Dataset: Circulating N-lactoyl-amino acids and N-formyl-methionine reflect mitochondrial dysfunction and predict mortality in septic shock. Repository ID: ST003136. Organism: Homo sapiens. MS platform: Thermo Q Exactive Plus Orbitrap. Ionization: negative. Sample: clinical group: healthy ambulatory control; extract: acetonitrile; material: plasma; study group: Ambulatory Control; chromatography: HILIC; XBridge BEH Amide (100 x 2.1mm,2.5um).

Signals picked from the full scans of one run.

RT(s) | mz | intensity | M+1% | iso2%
387 | 540.913 | 6.0e4 | - | -
387 | 598.956 | 6.0e4 | - | -
387 | 98.949 | 4.9e4 | - | -
387 | 123.902 | 4.8e4 | - | -
387 | 391.123 | 4.7e4 | - | -
387 | 114.980 | 4.5e4 | - | -
387 | 412.167 | 4.1e4 | - | -
387 | 680.959 | 4.0e4 | - | -
387 | 178.072 | 4.0e4 | - | -
387 | 288.998 | 3.4e4 | - | -
387 | 184.073 | 3.4e4 | - | -
387 | 507.215 | 3.2e4 | - | -
387 | 135.971 | 3.0e4 | - | -
389 | 103.040 | 5.1e5 | 5 | 57
389 | 118.041 | 1.6e5 | - | -
389 | 144.975 | 1.5e5 | - | -
389 | 606.075 | 8.8e4 | - | -
389 | 192.023 | 5.8e4 | - | -
389 | 302.948 | 4.4e4 | - | -
389 | 134.047 | 4.4e4 | - | -
389 | 344.958 | 4.0e4 | - | -
389 | 311.097 | 3.9e4 | - | -
389 | 122.036 | 3.3e4 | - | -
389 | 144.066 | 3.2e4 | - | -
389 | 638.947 | 2.9e4 | - | -
389 | 291.121 | 2.8e4 | - | -
389 | 160.911 | 2.8e4 | - | -
389 | 704.919 | 2.8e4 | - | -
390 | 344.006 | 3.8e5 | - | -
390 | 365.988 | 7.8e4 | - | -
390 | 87.020 | 6.7e4 | - | -
390 | 83.014 | 2.8e4 | - | -
391 | 318.020 | 1.6e5 | - | -
391 | 93.010 | 1.4e5 | - | -
391 | 298.034 | 1.3e5 | - | -
391 | 296.086 | 1.2e5 | - | -
391 | 94.030 | 3.6e4 | - | -
391 | 84.951 | 3.0e4 | - | -
391 | 108.020 | 2.8e4 | - | -
392 | 178.963 | 7.5e5 | - | -
392 | 190.036 | 3.6e5 | - | -
392 | 97.960 | 2.8e5 | - | -
392 | 117.016 | 2.7e5 | - | -
392 | 380.823 | 2.1e5 | - | -
392 | 79.957 | 1.5e5 | - | -
392 | 134.018 | 1.4e5 | - | -
392 | 411.020 | 1.3e5 | - | -
392 | 120.938 | 1.3e5 | - | -
392 | 306.910 | 1.2e5 | - | -
392 | 180.943 | 1.1e5 | - | -
392 | 424.880 | 1.0e5 | - | -
392 | 195.906 | 9.6e4 | - | -
392 | 433.002 | 9.5e4 | - | -
392 | 238.870 | 9.4e4 | - | -
392 | 142.051 | 8.9e4 | - | -
392 | 138.037 | 8.8e4 | - | -
392 | 136.953 | 8.1e4 | - | -
392 | 224.906 | 6.4e4 | - | -
392 | 134.916 | 6.3e4 | - | -
392 | 202.941 | 6.0e4 | - | -
392 | 223.082 | 6.0e4 | - | -
392 | 219.051 | 5.8e4 | - | -
392 | 454.984 | 5.7e4 | - | -
392 | 239.871 | 5.4e4 | - | -
392 | 464.872 | 5.3e4 | - | -
392 | 242.873 | 5.2e4 | - | -
392 | 448.841 | 4.4e4 | - | -
392 | 186.039 | 4.1e4 | - | -
392 | 298.922 | 3.8e4 | - | -
392 | 110.036 | 3.5e4 | - | -
392 | 136.028 | 3.4e4 | - | -
392 | 236.871 | 3.4e4 | - | -
392 | 116.010 | 3.0e4 | - | -
392 | 168.991 | 3.0e4 | - | -
392 | 207.051 | 2.8e4 | - | -
392 | 303.131 | 2.8e4 | - | -
394 | 194.906 | 5.7e5 | - | -
394 | 73.030 | 5.2e5 | 5 | -
394 | 260.873 | 5.2e5 | - | -
394 | 238.892 | 4.6e5 | - | -
394 | 282.948 | 3.4e5 | - | -
394 | 240.938 | 2.6e5 | - | -
394 | 342.877 | 2.6e5 | - | -
394 | 141.013 | 2.4e5 | - | -
394 | 358.841 | 1.7e5 | - | -
394 | 143.915 | 1.4e5 | - | -
394 | 240.871 | 1.3e5 | - | -
394 | 484.808 | 1.3e5 | - | -
394 | 382.869 | 1.0e5 | - | -
394 | 117.929 | 9.4e4 | - | -
394 | 82.954 | 8.0e4 | - | -
394 | 237.871 | 7.8e4 | - | -
394 | 234.872 | 7.3e4 | - | -
394 | 99.926 | 5.6e4 | - | -
394 | 210.972 | 5.5e4 | - | -
394 | 476.966 | 4.6e4 | - | -
394 | 158.935 | 3.6e4 | - | -
394 | 102.020 | 3.4e4 | - | -
394 | 262.869 | 3.3e4 | - | -
394 | 192.911 | 3.1e4 | - | -
394 | 156.005 | 2.9e4 | - | -
395 | 116.929 | 8.0e5 | - | -
395 | 225.099 | 1.8e5 | - | -
395 | 322.941 | 1.7e5 | - | -
395 | 388.913 | 8.8e4 | - | -
395 | 404.944 | 7.1e4 | - | -
395 | 428.905 | 4.5e4 | - | -
395 | 446.955 | 4.1e4 | - | -
395 | 486.947 | 3.3e4 | - | -
395 | 264.899 | 3.2e4 | - | -
395 | 552.919 | 3.1e4 | - | -
396 | 94.981 | 6.6e5 | - | -
396 | 182.032 | 3.7e5 | - | -
396 | 167.021 | 1.4e5 | - | -
396 | 470.916 | 5.8e4 | - | -
396 | 183.016 | 5.2e4 | - | -
396 | 139.026 | 3.7e4 | - | -
396 | 510.908 | 3.5e4 | - | -
396 | 95.981 | 3.1e4 | - | -
397 | 220.945 | 6.0e4 | - | -
399 | 203.067 | 1.9e5 | - | -
399 | 373.010 | 1.8e5 | - | -
399 | 174.041 | 1.2e5 | - | -
399 | 157.123 | 8.6e4 | - | -
399 | 201.052 | 8.5e4 | - | -
399 | 165.019 | 7.5e4 | - | -
399 | 132.020 | 7.1e4 | - | -
399 | 143.108 | 5.9e4 | - | -
399 | 100.004 | 3.9e4 | - | -
400 | 112.937 | 2.8e5 | - | -
400 | 391.009 | 2.7e5 | - | -
400 | 90.019 | 1.1e5 | - | -
401 | 347.003 | 6.6e5 | - | -
401 | 935.194 | 2.8e5 | - | -
401 | 348.999 | 2.6e5 | - | -
401 | 116.035 | 1.3e5 | - | -
402 | 143.082 | 8.4e5 | - | -
402 | 913.212 | 8.3e5 | - | -
402 | 114.056 | 5.2e5 | - | -
402 | 292.100 | 4.0e5 | - | -
402 | 86.025 | 3.5e5 | - | -
402 | 625.114 | 2.9e5 | - | -
402 | 87.032 | 1.8e5 | - | -
402 | 123.545 | 1.5e5 | - | -
403 | 505.040 | 8.5e5 | - | -
403 | 203.104 | 8.3e5 | - | -
403 | 82.259 | 6.7e5 | - | -
403 | 496.045 | 6.6e5 | - | -
403 | 681.049 | 6.1e5 | 32 | -
403 | 337.020 | 5.7e5 | - | -
403 | 77.298 | 5.6e5 | - | -
403 | 697.016 | 5.5e5 | - | -
403 | 369.060 | 5.1e5 | - | -
403 | 73.232 | 5.0e5 | - | -
403 | 215.067 | 4.8e5 | - | -
403 | 663.061 | 4.8e5 | - | -
403 | 169.977 | 4.8e5 | - | -
403 | 168.006 | 4.5e5 | - | -
403 | 328.830 | 4.3e5 | - | -
403 | 284.033 | 3.9e5 | - | -
403 | 75.009 | 3.6e5 | - | -
403 | 311.019 | 3.5e5 | - | -
403 | 244.001 | 3.0e5 | - | -
403 | 73.023 | 2.4e5 | - | -
403 | 426.998 | 2.2e5 | - | -
403 | 201.088 | 1.9e5 | - | -
403 | 100.040 | 1.3e5 | - | -
404 | 366.986 | 2.7e5 | - | -
404 | 112.040 | 8.1e4 | - | -
406 | 403.100 | 4.6e5 | - | -
406 | 397.079 | 4.3e5 | - | -
406 | 255.233 | 2.1e5 | - | -
406 | 396.083 | 1.5e5 | - | -
406 | 112.986 | 1.3e5 | - | -
406 | 402.104 | 1.1e5 | - | -
407 | 205.035 | 5.0e5 | - | -
407 | 272.071 | 1.3e5 | - | -
407 | 74.024 | 9.6e4 | - | -
407 | 122.025 | 7.4e4 | - | -
407 | 283.264 | 7.1e4 | - | -
407 | 126.905 | 6.2e4 | - | -
408 | 209.030 | 2.0e5 | - | -
408 | 117.019 | 1.7e5 | - | -
408 | 627.138 | 1.2e5 | - | -
408 | 141.011 | 1.1e5 | - | -
408 | 102.064 | 7.5e4 | - | -
408 | 957.174 | 7.0e4 | - | -
408 | 143.108 | 6.8e4 | - | -
408 | 116.983 | 5.8e4 | - | -
408 | 98.956 | 5.5e4 | - | -
408 | 161.009 | 3.6e4 | - | -
409 | 103.040 | 5.5e5 | 7 | -
409 | 307.078 | 2.9e5 | - | -
409 | 91.030 | 2.8e5 | - | -
409 | 223.082 | 7.2e4 | - | -
409 | 158.989 | 6.1e4 | - | -
409 | 336.051 | 6.0e4 | - | -
409 | 335.035 | 6.0e4 | - | -
409 | 191.056 | 4.9e4 | - | -
409 | 219.014 | 4.7e4 | - | -
409 | 411.032 | 4.0e4 | - | -
409 | 102.038 | 3.7e4 | - | -
409 | 175.025 | 3.7e4 | - | -
409 | 671.102 | 3.2e4 | - | -
409 | 140.961 | 3.2e4 | - | -
409 | 138.037 | 3.2e4 | - | -
409 | 350.002 | 3.0e4 | - | -
410 | 87.009 | 6.5e5 | 5 | -
410 | 665.085 | 1.8e5 | 29 | -
410 | 687.067 | 1.3e5 | 19 | -
410 | 141.023 | 1.0e5 | - | -
410 | 709.050 | 7.6e4 | - | -
410 | 538.014 | 4.7e4 | - | -
410 | 181.045 | 4.5e4 | - | -
410 | 130.998 | 4.3e4 | - | -
410 | 219.051 | 4.3e4 | - | -
410 | 541.022 | 4.0e4 | - | -
410 | 530.992 | 3.7e4 | - | -
410 | 979.155 | 3.2e4 | - | -
410 | 233.155 | 3.1e4 | - | -
410 | 158.994 | 2.7e4 | - | -
411 | 294.993 | 5.4e5 | - | -
411 | 433.015 | 3.9e5 | 14 | -
411 | 250.987 | 1.4e5 | - | -
411 | 293.997 | 1.2e5 | - | -
411 | 305.063 | 1.2e5 | - | -
411 | 725.014 | 8.2e4 | - | -
411 | 217.016 | 6.8e4 | - | -
411 | 649.120 | 6.5e4 | - | -
411 | 337.040 | 6.5e4 | - | -
411 | 401.069 | 5.9e4 | - | -
411 | 114.936 | 5.4e4 | - | -
411 | 106.059 | 4.9e4 | - | -
411 | 141.009 | 4.8e4 | - | -
411 | 372.970 | 4.6e4 | - | -
411 | 425.081 | 3.7e4 | - | -
413 | 129.019 | 7.0e5 | 6 | -
413 | 85.030 | 4.2e5 | - | -
413 | 449.153 | 4.1e5 | - | -
413 | 91.030 | 2.8e5 | - | -
413 | 105.038 | 1.3e5 | - | -
413 | 407.089 | 6.1e4 | - | -
413 | 280.043 | 5.6e4 | - | -
413 | 261.073 | 5.2e4 | - | -
413 | 144.976 | 5.0e4 | - | -
413 | 120.038 | 4.3e4 | - | -
413 | 555.010 | 3.7e4 | - | -
413 | 149.009 | 3.3e4 | - | -
413 | 103.022 | 3.1e4 | - | -
414 | 190.933 | 1.6e5 | - | -
414 | 191.110 | 1.6e5 | - | -
414 | 130.087 | 8.2e4 | - | -
414 | 448.989 | 7.5e4 | - | -
414 | 164.978 | 4.4e4 | - | -
414 | 239.077 | 3.8e4 | - | -
414 | 159.030 | 3.2e4 | - | -
414 | 157.994 | 3.2e4 | - | -
414 | 256.236 | 2.9e4 | - | -
415 | 191.012 | 5.2e5 | - | -
415 | 515.018 | 9.3e4 | - | -
415 | 335.158 | 8.7e4 | - | -
415 | 473.007 | 7.4e4 | - | -
415 | 482.102 | 6.7e4 | - | -
415 | 348.000 | 4.5e4 | - | -
415 | 244.113 | 3.9e4 | - | -
415 | 160.911 | 3.5e4 | - | -
415 | 213.078 | 3.0e4 | - | -
416 | 342.000 | 5.3e5 | - | -
416 | 191.012 | 3.4e5 | - | -
416 | 85.030 | 3.1e5 | - | -
416 | 439.032 | 1.1e5 | - | -
416 | 341.178 | 7.4e4 | - | -
416 | 118.942 | 5.9e4 | - | -
416 | 358.033 | 3.5e4 | - | -
417 | 161.046 | 4.6e5 | 6 | -
417 | 503.162 | 3.6e5 | 21 | -
417 | 563.183 | 2.4e5 | 25 | -
417 | 341.109 | 1.2e5 | - | -
417 | 299.156 | 7.3e4 | - | -
417 | 105.047 | 5.8e4 | - | -
417 | 383.119 | 5.4e4 | - | -
417 | 143.035 | 4.7e4 | - | -
417 | 425.131 | 4.2e4 | - | -
417 | 300.004 | 3.8e4 | - | -
417 | 247.057 | 3.6e4 | - | -
417 | 465.123 | 3.4e4 | - | -
417 | 585.165 | 2.9e4 | - | -
419 | 103.040 | 5.1e5 | - | -
419 | 221.067 | 1.2e5 | - | -
419 | 137.036 | 9.7e4 | - | -
419 | 74.025 | 9.6e4 | - | -
419 | 293.135 | 9.5e4 | - | -
419 | 521.035 | 4.6e4 | - | -
419 | 645.186 | 4.4e4 | - | -
419 | 297.042 | 3.7e4 | - | -
420 | 357.029 | 2.4e5 | - | -
420 | 538.980 | 3.2e4 | - | -
421 | 253.032 | 3.7e4 | - | -
421 | 92.043 | 2.7e4 | - | -
422 | 91.051 | 2.1e5 | - | -
422 | 313.171 | 1.9e5 | - | -
422 | 115.004 | 1.0e5 | - | -
422 | 142.996 | 8.3e4 | - | -
422 | 213.002 | 7.3e4 | - | -
422 | 152.047 | 4.3e4 | - | -
422 | 210.972 | 2.8e4 | - | -
424 | 296.038 | 3.1e5 | - | -
424 | 100.986 | 2.7e5 | - | -
424 | 307.151 | 2.0e5 | 12 | -
424 | 151.984 | 6.3e4 | - | -
424 | 298.034 | 3.5e4 | - | -
425 | 260.999 | 2.6e5 | - | -
425 | 120.012 | 2.5e5 | - | -
425 | 103.004 | 9.6e4 | - | -
425 | 343.003 | 7.2e4 | - | -
425 | 300.991 | 7.0e4 | - | -
425 | 426.022 | 6.4e4 | - | -
425 | 313.004 | 3.9e4 | - | -
425 | 365.988 | 3.6e4 | - | -
425 | 382.994 | 2.8e4 | - | -
426 | 320.062 | 2.9e5 | 12 | -
426 | 302.052 | 8.8e4 | - | -
426 | 455.007 | 7.0e4 | - | -
426 | 259.023 | 4.0e4 | - | -
426 | 240.015 | 3.7e4 | - | -
426 | 342.044 | 3.4e4 | - | -
427 | 85.005 | 2.9e5 | - | -
427 | 373.003 | 6.7e4 | - | -
427 | 102.056 | 4.7e4 | - | -
427 | 190.989 | 3.2e4 | - | -
430 | 82.954 | 7.9e4 | - | -
430 | 295.005 | 5.4e4 | - | -
430 | 352.946 | 3.9e4 | - | -
430 | 286.917 | 3.1e4 | - | -
431 | 147.030 | 4.4e5 | - | -
431 | 146.046 | 2.6e5 | - | -
431 | 163.025 | 1.6e5 | - | -
431 | 223.109 | 4.7e4 | - | -
432 | 135.030 | 3.9e5 | - | -
432 | 191.108 | 6.0e4 | - | -
434 | 200.945 | 5.5e4 | - | -
434 | 190.934 | 2.9e4 | - | -
435 | 368.059 | 7.8e4 | - | -
436 | 174.041 | 1.3e5 | - | -
436 | 84.951 | 2.9e4 | - | -
441 | 242.080 | 1.1e5 | - | -
441 | 425.081 | 6.1e4 | - | -
441 | 302.147 | 5.5e4 | - | -
441 | 288.950 | 3.4e4 | - | -
441 | 162.960 | 3.0e4 | - | -
441 | 158.970 | 2.8e4 | - | -
443 | 195.051 | 1.9e5 | - | -
443 | 145.014 | 7.5e4 | - | -
443 | 168.043 | 5.7e4 | - | -
443 | 270.943 | 5.2e4 | - | -
444 | 140.012 | 1.6e5 | - | -
445 | 160.025 | 9.4e4 | - | -
445 | 328.028 | 2.9e4 | - | -
446 | 167.021 | 2.2e5 | - | -
446 | 274.141 | 1.0e5 | - | -
446 | 319.027 | 3.1e4 | - | -
448 | 149.045 | 3.6e4 | - | -
448 | 137.996 | 2.8e4 | - | -
452 | 665.215 | 1.8e5 | 24 | -
453 | 162.893 | 2.7e4 | - | -
454 | 201.136 | 1.7e5 | - | -
454 | 384.950 | 3.0e4 | - | -
458 | 220.945 | 1.2e5 | - | -
458 | 98.949 | 8.6e4 | - | -
458 | 368.975 | 4.5e4 | - | -
461 | 263.013 | 1.2e5 | - | -
461 | 344.959 | 6.0e4 | - | -
461 | 426.961 | 3.1e4 | - | -
461 | 387.026 | 2.8e4 | - | -
462 | 305.023 | 8.1e4 | - | -
462 | 183.016 | 7.4e4 | - | -
462 | 302.948 | 6.4e4 | - | -
462 | 180.952 | 4.2e4 | - | -
463 | 246.981 | 3.0e5 | 6 | -
463 | 328.985 | 1.1e5 | - | -
463 | 345.015 | 6.1e4 | - | -
463 | 182.989 | 5.3e4 | - | -
463 | 273.891 | 4.6e4 | - | -
465 | 276.950 | 2.9e4 | - | -
466 | 181.010 | 5.9e5 | 5 | -
466 | 182.032 | 3.8e5 | 7 | -
466 | 286.974 | 1.2e5 | - | -
466 | 410.987 | 4.5e4 | - | -
466 | 116.973 | 4.3e4 | - | -
466 | 139.026 | 4.1e4 | - | -
467 | 298.932 | 8.4e4 | - | -
467 | 204.913 | 4.3e4 | - | -
467 | 446.964 | 3.1e4 | - | -
467 | 254.961 | 2.9e4 | - | -
467 | 368.919 | 2.7e4 | - | -
468 | 262.955 | 1.2e5 | - | -
468 | 278.987 | 3.0e4 | - | -
470 | 116.929 | 6.4e5 | - | -
470 | 114.980 | 5.9e4 | - | -
471 | 204.971 | 2.1e5 | - | -
